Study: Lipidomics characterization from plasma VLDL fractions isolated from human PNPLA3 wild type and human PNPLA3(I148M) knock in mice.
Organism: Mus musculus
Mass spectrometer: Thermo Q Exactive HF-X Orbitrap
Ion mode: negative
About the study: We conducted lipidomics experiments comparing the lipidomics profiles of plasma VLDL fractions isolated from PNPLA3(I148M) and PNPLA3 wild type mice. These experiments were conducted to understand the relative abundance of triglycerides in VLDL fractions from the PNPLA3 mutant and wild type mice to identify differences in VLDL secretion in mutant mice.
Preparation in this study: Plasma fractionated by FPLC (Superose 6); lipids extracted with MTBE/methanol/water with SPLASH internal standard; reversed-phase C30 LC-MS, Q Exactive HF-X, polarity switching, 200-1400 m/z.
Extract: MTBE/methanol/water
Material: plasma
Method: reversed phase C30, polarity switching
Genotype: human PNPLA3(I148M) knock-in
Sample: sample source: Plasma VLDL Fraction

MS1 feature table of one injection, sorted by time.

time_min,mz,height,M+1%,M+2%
7.68,249.9640,9.1e4,-,-
7.68,548.9480,8.8e4,-,-
7.69,670.8390,8.3e4,-,-
7.69,219.0984,7.0e4,-,-
7.71,514.8938,1.2e5,-,-
7.71,343.1240,8.4e4,-,-
7.71,494.8524,7.1e4,-,-
7.72,726.6462,2.0e5,-,-
7.72,248.7298,9.4e4,-,-
7.72,250.9805,8.4e4,-,-
7.72,736.5864,8.1e4,-,-
7.77,230.0413,8.1e4,-,-
7.81,384.9485,7.4e4,-,-
7.87,247.7951,8.2e4,-,-
7.90,690.7842,1.1e5,-,-
7.93,249.9639,9.1e4,-,-
7.93,372.1139,7.6e4,-,-
7.94,208.0725,7.9e4,-,-
7.96,248.9064,2.8e5,-,-
7.99,224.8708,1.4e5,-,-
7.99,242.1765,9.6e4,-,-
7.99,330.1119,7.6e4,-,-
8.00,325.1844,7.7e4,-,-
8.02,248.9494,2.4e5,-,-
8.03,249.1176,9.6e4,-,-
8.05,756.9457,9.2e4,-,-
8.06,219.0984,9.2e4,-,-
8.07,688.9582,6.9e4,-,-
8.10,249.9639,7.5e4,-,-
8.13,248.9493,2.3e5,-,-
8.15,494.3626,1.3e5,-,-
8.15,249.9638,7.3e4,-,-
8.16,267.0680,9.7e4,-,-
8.19,294.9540,7.5e4,-,-
8.27,346.9974,8.9e4,-,-
8.27,353.9549,8.4e4,-,-
8.27,249.9638,7.4e4,-,-
8.28,493.3366,3.2e5,33,-
8.30,250.9805,7.6e4,-,-
8.33,236.9296,1.2e5,-,-
8.33,249.1202,7.9e4,-,-
8.34,208.0725,8.7e4,-,-
8.38,540.9239,1.2e5,-,-
8.38,668.8422,9.2e4,-,-
8.38,480.9609,7.3e4,-,-
8.38,571.8937,7.0e4,-,-
8.40,538.9265,2.4e5,-,-
8.40,383.0801,1.9e5,-,-
8.40,554.8739,1.9e5,-,-
8.40,536.8642,1.9e5,-,-
8.40,249.9639,1.3e5,-,-
8.40,359.1083,1.1e5,-,-
8.40,632.8834,9.5e4,-,-
8.40,372.1274,8.5e4,-,-
8.40,396.8917,7.8e4,-,-
8.40,587.9066,7.8e4,-,-
8.40,573.8913,7.8e4,-,-
8.40,522.9103,7.7e4,-,-
8.40,773.6428,7.1e4,-,-
8.40,403.0932,7.1e4,-,-
8.41,316.9483,2.6e5,-,-
8.41,468.9422,2.3e5,-,-
8.41,470.9393,2.2e5,-,-
8.41,484.9548,2.0e5,-,-
8.41,582.9095,1.9e5,-,-
8.41,552.9425,1.7e5,-,-
8.41,486.9521,1.1e5,-,-
8.41,556.8718,1.1e5,-,-
8.41,428.1876,1.0e5,-,-
8.41,506.8719,9.7e4,70,-
8.41,253.1448,8.9e4,-,-
8.41,460.8916,8.7e4,-,-
8.41,343.1242,8.4e4,-,-
8.41,243.0605,8.1e4,-,-
8.41,844.9482,8.0e4,-,-
8.41,508.8941,7.2e4,-,-
8.41,584.8409,7.1e4,-,-
8.43,793.6301,3.5e5,47,-
8.43,518.9159,3.3e5,-,-
8.43,584.9064,2.9e5,19,-
8.43,516.9191,2.8e5,-,-
8.43,574.8848,2.7e5,-,-
8.43,552.8773,2.5e5,-,-
8.43,506.8969,2.3e5,-,-
8.43,568.8928,2.0e5,-,-
8.43,500.9067,1.8e5,-,-
8.43,482.9575,1.7e5,-,-
8.43,550.8806,1.7e5,-,-
8.43,283.2649,1.6e5,-,-
8.43,550.9453,1.5e5,-,-
8.43,383.1901,1.2e5,-,-
8.43,514.9215,1.2e5,-,-
8.43,466.9452,1.1e5,-,-
8.43,458.8947,1.1e5,-,-
8.43,456.8982,1.1e5,-,-
8.43,262.9896,9.8e4,-,-
8.43,492.8561,9.3e4,-,-
8.43,219.0984,9.3e4,-,-
8.43,472.9123,9.0e4,-,-
8.43,688.9583,8.9e4,-,-
